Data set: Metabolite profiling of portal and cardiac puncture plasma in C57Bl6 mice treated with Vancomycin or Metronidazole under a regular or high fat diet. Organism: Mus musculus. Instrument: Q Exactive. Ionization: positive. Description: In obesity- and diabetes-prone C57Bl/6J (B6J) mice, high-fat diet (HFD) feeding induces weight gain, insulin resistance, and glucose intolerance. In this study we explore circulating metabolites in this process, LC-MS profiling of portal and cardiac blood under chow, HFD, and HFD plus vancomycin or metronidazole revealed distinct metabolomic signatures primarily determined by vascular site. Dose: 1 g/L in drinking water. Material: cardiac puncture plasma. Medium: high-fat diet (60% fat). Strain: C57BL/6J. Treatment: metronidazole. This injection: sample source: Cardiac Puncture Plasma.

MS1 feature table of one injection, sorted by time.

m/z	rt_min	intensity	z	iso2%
217.103	8.21	1.9e5	-	-
556.392	8.21	1.9e5	-	-
203.138	8.21	2.5e6	1	-
186.028	8.21	2.5e5	-	-
510.146	8.21	2.4e5	-	-
543.113	8.21	2.3e5	-	-
222.987	8.22	3.2e5	-	-
269.693	8.22	3.0e5	-	-
132.101	8.22	1.2e6	-	-
117.067	8.22	3.6e5	-	-
102.054	8.22	2.2e5	-	-
527.139	8.23	5.6e5	-	-
231.132	8.23	1.7e5	-	-
578.374	8.23	1.7e5	-	-
247.165	8.23	1.2e6	-	-
192.042	8.23	2.3e5	-	-
333.120	8.23	2.1e5	-	-
124.086	8.23	1.8e5	-	-
80.024	8.24	1.8e5	-	-
138.052	8.24	5.3e5	-	-
180.571	8.24	3.1e5	-	-
240.100	8.25	7.7e5	1	-
160.033	8.25	5.4e5	-	-
506.203	8.25	2.0e5	1	-
217.128	8.25	2.9e5	1	26
248.168	8.25	2.0e5	-	-
512.332	8.25	1.9e5	1	-
172.058	8.26	1.1e6	2	-
518.314	8.26	1.0e6	2	-
382.116	8.26	7.2e5	1	-
449.128	8.26	1.7e5	-	-
276.178	8.26	4.8e5	1	-
207.164	8.26	2.0e5	-	-
398.090	8.27	9.4e5	1	9
220.018	8.27	6.8e5	-	-
413.320	8.27	2.3e5	1	-
519.317	8.27	1.9e5	-	-
222.015	8.27	2.1e5	-	-
186.057	8.28	2.4e5	-	-
191.101	8.31	1.8e5	-	-
531.322	8.31	1.9e5	-	-
243.181	8.32	1.2e6	1	28
207.205	8.32	9.3e5	1	-
148.113	8.33	2.7e5	-	-
81.017	8.34	3.2e5	-	-
90.976	8.34	2.0e5	-	-
199.156	8.35	3.8e5	-	-
123.080	8.36	2.6e5	-	-
365.114	8.36	1.9e6	1	4
540.829	8.37	6.6e5	-	-
357.294	8.38	9.4e5	1	-
179.151	8.39	1.9e5	2	-
540.327	8.40	1.3e6	1	-
385.289	8.40	7.3e5	1	-
276.142	8.40	1.3e6	1	-
379.173	8.40	2.7e5	1	-
182.984	8.40	1.9e5	-	-
102.127	8.42	2.6e6	-	-
375.713	8.42	9.3e5	2	-
288.142	8.42	2.4e5	-	-
142.990	8.42	2.6e5	-	-
172.030	8.43	3.8e5	-	-
152.021	8.43	3.2e5	-	-
171.035	8.43	2.3e5	-	-
176.040	8.44	6.1e5	-	-
264.141	8.44	4.1e5	-	-
202.074	8.44	3.0e5	-	-
163.122	8.44	2.8e5	-	-
163.964	8.44	2.5e5	-	-
87.078	8.44	2.5e5	-	-
234.000	8.44	8.0e5	-	-
111.020	8.44	4.9e5	-	-
301.099	8.44	3.7e5	-	-
547.264	8.45	1.3e6	1	-
678.330	8.45	8.7e5	-	-
525.282	8.45	5.1e5	1	-
145.954	8.45	4.1e5	-	-
438.176	8.45	3.9e5	-	-
307.108	8.45	3.8e5	-	-
432.168	8.45	3.7e5	-	-
275.026	8.45	2.9e5	-	-
581.200	8.45	2.1e5	-	-
72.055	8.45	2.1e5	-	-
496.336	8.45	2.0e5	-	-
255.982	8.45	2.0e5	-	-
612.796	8.45	1.8e5	-	-
114.066	8.45	8.8e5	-	-
235.995	8.45	3.0e5	-	-
743.863	8.45	1.7e5	-	-
143.958	8.45	7.2e5	-	-
180.571	8.45	4.1e5	-	-
155.055	8.45	2.1e5	-	-
205.081	8.46	3.9e5	-	-
137.050	8.46	3.3e5	-	-
185.988	8.46	2.8e5	-	-
141.982	8.46	2.8e5	-	-
188.977	8.46	2.6e5	-	-
140.995	8.46	8.5e5	-	-
679.331	8.46	2.3e5	-	-
286.122	8.46	2.2e5	-	-
